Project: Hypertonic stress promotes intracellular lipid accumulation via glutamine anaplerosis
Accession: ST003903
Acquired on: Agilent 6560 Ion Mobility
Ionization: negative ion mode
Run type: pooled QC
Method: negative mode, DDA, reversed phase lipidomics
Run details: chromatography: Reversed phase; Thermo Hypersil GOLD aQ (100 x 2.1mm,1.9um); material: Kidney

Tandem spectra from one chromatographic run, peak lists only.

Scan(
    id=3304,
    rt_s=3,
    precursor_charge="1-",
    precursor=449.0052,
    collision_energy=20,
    mz_array=[121.026,126.124,138.101,152.857,166.990,173.004,183.169,219.968,227.178,246.999,248.020,265.708,273.828,276.915,277.227,277.738,279.317,281.043,282.813,287.775,292.346,296.995,297.073,304.805,304.998,306.976,313.134,318.975,338.101,349.041,381.003,381.220,408.096,421.880,430.993,443.224],
    intensity_array=[138,86,86,67,740,43,43,999,107,631,106,63,47,63,73,126,292,172,47,43,59,469,55,51,373,627,47,51,59,72,228,113,75,43,552,59]
)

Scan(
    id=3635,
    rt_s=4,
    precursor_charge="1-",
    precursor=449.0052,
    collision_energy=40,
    mz_array=[105.004,116.996,118.966,123.947,127.012,139.108,144.829,176.996,179.010,195.860,201.120,205.025,221.207,225.099,237.849,244.991,248.951,252.987,264.987,265.006,267.820,267.969,283.825,298.921,304.997,305.910,343.922,348.794,366.998,370.070,371.843,387.998,405.128,420.431,434.810,440.483],
    intensity_array=[85,140,78,57,105,73,658,324,865,52,52,370,47,300,42,183,68,760,202,90,193,89,47,43,999,200,58,83,52,68,57,68,346,73,73,53]
)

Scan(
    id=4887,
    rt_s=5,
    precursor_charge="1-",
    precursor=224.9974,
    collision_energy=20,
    mz_array=[103.996,111.070,111.129,117.063,123.940,125.169,128.998,129.964,130.027,130.905,135.863,135.904,139.161,141.918,141.935,142.993,145.034,150.187,158.015,168.155,169.886,173.128,179.866,181.127,183.074,192.961,202.192,217.779,218.028,219.999],
    intensity_array=[40,313,47,55,86,87,999,273,70,62,55,47,110,47,55,705,40,110,87,148,70,220,110,109,86,55,62,52,172,47]
)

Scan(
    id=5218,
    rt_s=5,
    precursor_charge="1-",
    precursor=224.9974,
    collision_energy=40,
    mz_array=[105.035,111.027,120.872,127.913,128.092,131.060,135.977,143.885,149.961,151.879,153.098,153.977,158.847,161.181,173.794,175.077,175.939,183.117,183.198,191.938,195.160,199.977,200.933,214.159,217.807,222.829],
    intensity_array=[326,270,187,155,475,754,594,280,999,407,289,187,249,249,498,280,311,312,325,187,222,311,155,280,311,249]
)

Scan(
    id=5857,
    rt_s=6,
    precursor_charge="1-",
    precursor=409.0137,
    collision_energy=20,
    mz_array=[113.008,113.128,131.913,166.904,195.795,195.860,198.218,201.071,242.943,247.001,247.110,256.763,265.731,266.984,282.993,283.738,284.997,304.975,332.959,334.236,338.679,340.667,348.989,355.337,361.855,386.937],
    intensity_array=[483,53,172,65,50,42,115,58,61,368,110,77,69,999,360,46,740,695,46,69,40,42,187,88,111,53]
)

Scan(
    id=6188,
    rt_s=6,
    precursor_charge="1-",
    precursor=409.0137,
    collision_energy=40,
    mz_array=[113.854,141.030,148.178,152.136,154.992,165.000,180.842,205.010,206.001,212.104,214.939,226.892,237.014,244.996,260.083,266.866,278.988,279.821,289.814,291.764,294.211,297.888,300.715,308.891,315.266,317.016,320.230,332.731,341.219,356.288,370.370,372.896,387.033,395.736,399.685],
    intensity_array=[56,112,61,83,51,42,82,522,41,67,56,41,487,439,51,87,999,87,42,46,50,51,56,114,134,664,46,103,73,56,46,71,52,88,92]
)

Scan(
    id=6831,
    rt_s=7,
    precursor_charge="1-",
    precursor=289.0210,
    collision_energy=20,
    mz_array=[103.130,104.995,129.944,135.004,164.050,164.998,165.054,173.155,184.857,216.255,228.190,266.280,270.736,271.148,277.332,281.948],
    intensity_array=[57,858,238,462,71,999,43,78,47,160,71,50,46,43,43,40]
)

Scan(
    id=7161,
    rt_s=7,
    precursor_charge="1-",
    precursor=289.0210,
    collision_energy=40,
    mz_array=[105.091,109.038,128.832,144.031,164.996,165.081,167.880,173.854,178.025,178.997,184.916,188.970,199.767,204.999,205.024,224.935,244.256,248.875,271.211,285.932,286.331],
    intensity_array=[58,56,69,50,446,65,51,58,211,999,490,47,50,82,82,44,63,44,75,100,75]
)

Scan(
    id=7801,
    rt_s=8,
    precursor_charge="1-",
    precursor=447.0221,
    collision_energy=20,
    mz_array=[101.972,106.871,111.118,119.144,142.920,162.994,166.042,213.163,221.192,231.294,234.993,235.741,248.162,263.001,282.999,299.054,301.717,303.987,310.163,310.999,314.986,319.888,322.976,350.894,351.055,362.742,376.929,379.000,379.024,384.104,384.779,393.351,405.741,435.535,440.126,442.199],
    intensity_array=[223,80,114,64,68,341,80,62,690,68,590,102,93,308,861,68,63,104,91,160,162,68,999,62,81,257,121,717,228,63,62,80,81,93,85,59]
)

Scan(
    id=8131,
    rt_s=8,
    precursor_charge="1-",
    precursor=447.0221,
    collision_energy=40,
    mz_array=[103.962,154.042,179.974,196.849,208.002,214.990,228.987,243.154,250.809,264.712,266.220,281.294,281.989,284.862,302.986,306.987,312.734,314.216,318.118,356.104,359.702,373.313,393.027,421.723],
    intensity_array=[44,55,44,44,73,428,311,94,44,79,44,92,286,59,741,935,81,999,45,55,131,44,44,60]
)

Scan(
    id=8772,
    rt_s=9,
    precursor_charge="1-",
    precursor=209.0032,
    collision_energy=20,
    mz_array=[102.972,104.143,112.127,129.979,136.083,138.920,149.842,159.931,161.107,161.210,164.024,171.116,172.164,178.898,181.163,189.811],
    intensity_array=[408,258,899,999,516,603,400,350,250,400,250,360,312,250,826,250]
)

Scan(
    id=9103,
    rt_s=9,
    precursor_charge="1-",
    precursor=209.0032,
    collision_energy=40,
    mz_array=[114.846,117.925,118.886,119.962,130.889,130.976,138.146,140.106,144.946,145.819,150.140,155.183,155.981,174.007,178.049,191.213,193.947,196.057,196.200,202.978,204.980,207.136],
    intensity_array=[671,999,98,82,298,295,98,82,82,147,82,338,116,82,132,248,83,115,164,131,132,147]
)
